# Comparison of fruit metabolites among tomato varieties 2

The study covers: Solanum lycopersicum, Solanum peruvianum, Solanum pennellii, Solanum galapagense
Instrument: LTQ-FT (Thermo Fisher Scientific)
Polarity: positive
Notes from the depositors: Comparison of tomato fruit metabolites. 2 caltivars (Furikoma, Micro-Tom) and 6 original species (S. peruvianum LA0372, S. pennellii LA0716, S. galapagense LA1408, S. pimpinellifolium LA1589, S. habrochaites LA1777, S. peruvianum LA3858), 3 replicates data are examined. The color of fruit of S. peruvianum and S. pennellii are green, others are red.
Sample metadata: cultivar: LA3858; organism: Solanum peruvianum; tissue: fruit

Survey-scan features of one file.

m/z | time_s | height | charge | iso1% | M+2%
761.582 | 2571 | 8.1e3 | - | - | -
496.333 | 2573 | 3.6e4 | - | - | -
811.403 | 2573 | 6.3e3 | - | - | -
782.628 | 2573 | 4.9e3 | - | - | -
379.035 | 2574 | 1.4e4 | - | - | -
782.618 | 2574 | 8.2e3 | - | - | -
468.311 | 2577 | 2.4e4 | - | - | -
497.336 | 2577 | 9.5e3 | - | - | -
249.206 | 2579 | 2.4e4 | - | - | -
266.233 | 2579 | 2.0e4 | - | - | -
327.272 | 2580 | 9.5e3 | - | - | -
1120.745 | 2583 | 9.5e3 | - | - | -
338.343 | 2585 | 1.7e4 | - | - | -
609.310 | 2585 | 9.9e3 | - | - | -
757.544 | 2585 | 7.5e3 | - | - | -
236.184 | 2587 | 8.0e4 | - | - | -
376.043 | 2587 | 3.2e4 | - | - | -
818.921 | 2588 | 1.0e4 | - | - | -
610.302 | 2588 | 6.4e3 | - | - | -
295.228 | 2591 | 5.6e4 | - | - | -
468.422 | 2591 | 1.9e4 | - | - | -
609.259 | 2593 | 2.0e4 | - | - | -
316.286 | 2593 | 2.0e4 | - | - | -
235.182 | 2595 | 4.0e4 | - | - | -
308.001 | 2595 | 2.3e4 | - | - | -
266.233 | 2595 | 2.2e4 | - | - | -
539.621 | 2595 | 1.5e4 | - | - | -
379.040 | 2596 | 7.5e4 | - | - | -
610.262 | 2598 | 8.5e3 | - | - | -
613.471 | 2598 | 8.5e3 | - | - | -
759.595 | 2598 | 8.2e3 | - | - | -
377.043 | 2600 | 8.1e4 | - | - | -
613.487 | 2600 | 5.6e4 | - | - | -
760.582 | 2600 | 3.2e4 | - | - | -
522.358 | 2600 | 3.0e4 | - | - | -
376.043 | 2601 | 2.8e4 | - | - | -
380.040 | 2603 | 8.2e3 | - | - | -
1102.707 | 2604 | 2.4e4 | - | - | -
522.360 | 2604 | 1.3e4 | - | - | -
614.490 | 2606 | 2.4e4 | - | - | -
379.035 | 2606 | 1.4e4 | - | - | -
758.598 | 2608 | 8.9e3 | - | - | -
607.270 | 2611 | 1.2e4 | - | - | -
938.601 | 2612 | 2.6e4 | 1 | 42 | -
784.561 | 2612 | 2.4e4 | - | - | -
955.627 | 2612 | 1.9e4 | - | - | -
339.254 | 2612 | 1.8e4 | - | - | -
327.272 | 2612 | 1.1e4 | - | - | -
810.882 | 2612 | 9.7e3 | - | - | -
811.903 | 2614 | 5.3e3 | - | - | -
775.542 | 2616 | 6.1e4 | 1 | 49 | -
785.585 | 2616 | 3.2e4 | - | - | -
613.472 | 2616 | 8.9e3 | - | - | -
613.488 | 2617 | 6.8e4 | - | - | -
937.598 | 2617 | 4.7e4 | - | - | -
954.625 | 2617 | 3.4e4 | - | - | -
376.043 | 2617 | 2.5e4 | - | - | -
539.626 | 2617 | 1.4e4 | - | - | -
378.020 | 2617 | 5.6e3 | - | - | -
783.592 | 2619 | 3.8e4 | - | - | -
903.508 | 2619 | 2.1e4 | - | - | -
379.035 | 2619 | 1.2e4 | - | - | -
380.043 | 2619 | 6.0e3 | - | - | -
1101.658 | 2620 | 7.6e3 | - | - | -
758.538 | 2622 | 1.4e4 | - | - | -
1103.717 | 2622 | 1.0e4 | - | - | -
541.285 | 2623 | 3.3e4 | - | - | -
1390.778 | 2625 | 9.7e3 | - | - | -
782.629 | 2625 | 6.2e3 | - | - | -
756.548 | 2628 | 1.3e4 | - | - | -
1141.680 | 2630 | 1.2e4 | - | - | -
471.349 | 2632 | 2.2e4 | - | - | -
782.619 | 2632 | 9.5e3 | 1 | 55 | -
1118.689 | 2632 | 7.7e3 | - | - | -
760.562 | 2632 | 6.2e3 | - | - | -
1390.857 | 2640 | 3.0e4 | - | - | -
697.486 | 2640 | 2.0e4 | - | - | -
1123.640 | 2640 | 8.3e3 | - | - | -
381.037 | 2642 | 2.3e4 | - | - | -
1139.612 | 2642 | 6.7e3 | - | - | -
327.272 | 2645 | 7.9e3 | - | - | -
610.303 | 2645 | 7.0e3 | - | - | -
783.508 | 2647 | 8.3e3 | - | - | -
810.376 | 2647 | 7.1e3 | - | - | -
380.039 | 2649 | 9.3e3 | - | - | -
756.542 | 2649 | 8.9e3 | - | - | -
609.239 | 2652 | 4.2e3 | - | - | -
309.999 | 2654 | 2.0e4 | - | - | -
266.233 | 2655 | 2.3e4 | - | - | -
609.260 | 2655 | 2.0e4 | - | - | -
783.556 | 2657 | 7.7e4 | - | - | -
783.592 | 2657 | 3.6e4 | - | - | -
410.763 | 2657 | 1.6e4 | - | - | -
1392.863 | 2657 | 1.2e4 | - | - | -
540.940 | 2657 | 1.1e4 | - | - | -
1101.661 | 2657 | 6.9e3 | - | - | -
744.558 | 2659 | 1.4e4 | - | - | -
782.602 | 2660 | 3.4e4 | - | - | -
610.262 | 2662 | 7.4e3 | - | - | -
239.212 | 2662 | 7.0e3 | - | - | -
308.001 | 2664 | 2.1e4 | - | - | -
311.995 | 2664 | 7.7e3 | - | - | -
345.283 | 2664 | 6.2e3 | - | - | -
236.187 | 2664 | 5.7e3 | - | - | -
236.184 | 2666 | 8.2e4 | - | - | -
1391.860 | 2666 | 2.4e4 | - | - | -
469.349 | 2666 | 7.3e3 | - | - | -
309.998 | 2667 | 1.9e4 | - | - | -
808.591 | 2667 | 1.2e4 | - | - | -
1123.641 | 2667 | 1.2e4 | - | - | -
470.358 | 2667 | 1.0e4 | - | - | -
1391.786 | 2667 | 7.1e3 | - | - | -
553.264 | 2671 | 7.2e3 | - | - | -
758.601 | 2671 | 5.5e3 | - | - | -
308.001 | 2673 | 1.9e4 | - | - | -
782.505 | 2673 | 1.4e4 | - | - | -
378.019 | 2673 | 4.7e3 | - | - | -
235.161 | 2673 | 4.4e3 | - | - | -
818.920 | 2678 | 1.2e4 | - | - | -
786.499 | 2678 | 1.1e4 | - | - | -
1132.751 | 2678 | 9.2e3 | - | - | -
309.999 | 2683 | 1.8e4 | - | - | -
783.606 | 2688 | 1.5e4 | - | - | -
522.358 | 2688 | 1.2e4 | - | - | -
759.542 | 2688 | 6.0e3 | - | - | -
541.273 | 2690 | 6.6e3 | - | - | -
381.037 | 2693 | 2.4e4 | - | - | -
470.359 | 2693 | 9.0e3 | - | - | -
308.001 | 2695 | 2.1e4 | - | - | -
309.998 | 2695 | 2.0e4 | - | - | -
758.538 | 2697 | 1.0e4 | - | - | -
247.118 | 2698 | 1.6e4 | - | - | -
811.404 | 2698 | 1.1e4 | - | - | -
609.241 | 2698 | 7.8e3 | - | - | -
279.159 | 2702 | 6.7e4 | - | - | -
724.415 | 2702 | 2.2e4 | - | - | -
327.272 | 2702 | 9.6e3 | - | - | -
726.363 | 2702 | 8.6e3 | - | - | -
1391.790 | 2702 | 8.4e3 | - | - | -
378.019 | 2703 | 8.1e3 | - | - | -
784.547 | 2703 | 8.0e3 | - | - | -
759.595 | 2703 | 6.2e3 | - | - | -
309.998 | 2705 | 2.1e4 | - | - | -
540.938 | 2705 | 1.2e4 | - | - | -
1142.667 | 2707 | 7.2e3 | - | - | -
698.488 | 2707 | 6.4e3 | - | - | -
541.283 | 2708 | 3.0e4 | - | - | -
722.509 | 2708 | 1.5e4 | - | - | -
540.622 | 2708 | 1.1e4 | - | - | -
709.484 | 2708 | 9.4e3 | - | - | -
377.038 | 2710 | 1.5e4 | - | - | -
1139.615 | 2710 | 7.1e3 | - | - | -
377.046 | 2710 | 5.4e3 | - | - | -
379.035 | 2712 | 1.4e4 | - | - | -
470.359 | 2712 | 1.1e4 | - | - | -
818.417 | 2712 | 1.0e4 | - | - | -
345.283 | 2712 | 9.6e3 | - | - | -
783.508 | 2712 | 5.1e3 | - | - | -
279.160 | 2713 | 6.0e4 | - | - | -
1118.688 | 2713 | 8.1e3 | - | - | -
380.042 | 2713 | 6.9e3 | - | - | -
376.050 | 2715 | 4.7e3 | - | - | -
540.939 | 2718 | 1.1e4 | - | - | -
1390.780 | 2718 | 8.0e3 | - | - | -
609.293 | 2720 | 2.6e4 | - | - | -
678.482 | 2720 | 2.2e4 | - | - | -
1101.662 | 2720 | 7.8e3 | - | - | -
430.370 | 2722 | 1.2e4 | - | - | -
311.995 | 2725 | 8.1e3 | - | - | -
609.311 | 2725 | 6.4e3 | - | - | -
610.262 | 2727 | 5.8e3 | - | - | -
236.185 | 2730 | 7.2e4 | - | - | -
634.456 | 2730 | 2.8e4 | - | - | -
609.260 | 2732 | 1.4e4 | - | - | -
610.189 | 2732 | 6.5e3 | - | - | -
266.230 | 2734 | 4.5e3 | - | - | -
541.284 | 2735 | 2.1e4 | - | - | -
297.243 | 2735 | 1.5e4 | - | - | -
353.270 | 2739 | 1.6e4 | - | - | -
784.596 | 2739 | 8.3e3 | - | - | -
376.049 | 2739 | 5.9e3 | - | - | -
590.430 | 2740 | 2.6e4 | - | - | -
309.998 | 2742 | 1.8e4 | - | - | -
410.763 | 2742 | 1.2e4 | - | - | -
818.920 | 2742 | 1.1e4 | - | - | -
784.541 | 2742 | 9.5e3 | - | - | -
235.185 | 2742 | 6.3e3 | - | - | -
376.053 | 2742 | 6.0e3 | - | - | -
235.188 | 2742 | 4.7e3 | - | - | -
932.640 | 2744 | 1.1e4 | - | - | -
541.617 | 2744 | 9.2e3 | - | - | -
380.043 | 2744 | 7.6e3 | - | - | -
546.396 | 2745 | 1.5e4 | - | - | -
915.611 | 2747 | 1.3e4 | - | - | -
1390.785 | 2749 | 7.2e3 | - | - | -
236.184 | 2752 | 7.6e4 | - | - | -
546.402 | 2752 | 3.0e4 | 1 | 25 | -
325.238 | 2752 | 1.7e4 | - | - | -
609.309 | 2754 | 5.8e3 | - | - | -
591.502 | 2755 | 1.6e4 | - | - | -
